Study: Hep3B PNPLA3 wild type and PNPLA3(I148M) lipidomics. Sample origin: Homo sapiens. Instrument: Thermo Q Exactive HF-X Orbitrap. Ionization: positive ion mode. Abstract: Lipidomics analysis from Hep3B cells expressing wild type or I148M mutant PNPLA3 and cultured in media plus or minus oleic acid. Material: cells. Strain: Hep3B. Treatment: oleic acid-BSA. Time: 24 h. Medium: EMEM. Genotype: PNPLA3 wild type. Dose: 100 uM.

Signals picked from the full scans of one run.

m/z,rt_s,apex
371.327,97,6.1e5
378.321,98,5.5e5
279.159,100,7.4e6
301.141,100,5.4e6
324.217,100,3.1e6
317.115,100,1.3e6
342.167,100,1.3e6
579.293,100,9.1e5
316.321,100,7.2e5
268.263,101,7.1e5
286.274,101,6.3e5
468.308,104,1.9e6
568.340,106,6.7e5
512.416,109,1.3e6
468.389,109,9.1e5
526.293,109,6.8e5
732.547,109,6.2e5
544.340,113,1.6e6
494.324,114,6.3e6
332.331,114,2.2e6
502.293,114,1.6e6
520.340,115,1.0e6
258.279,117,7.3e5
482.324,125,1.9e6
316.285,126,8.4e5
326.378,128,1.5e6
790.588,130,5.6e5
330.337,130,1.0e6
746.562,132,8.8e5
339.289,133,2.6e6
511.303,133,9.1e5
302.305,135,1.9e6
284.331,135,1.5e6
508.340,135,6.0e5
402.358,146,6.7e5
688.520,147,1.2e6
482.405,149,1.9e6
644.494,149,1.8e6
438.379,149,1.1e6
350.326,149,8.3e5
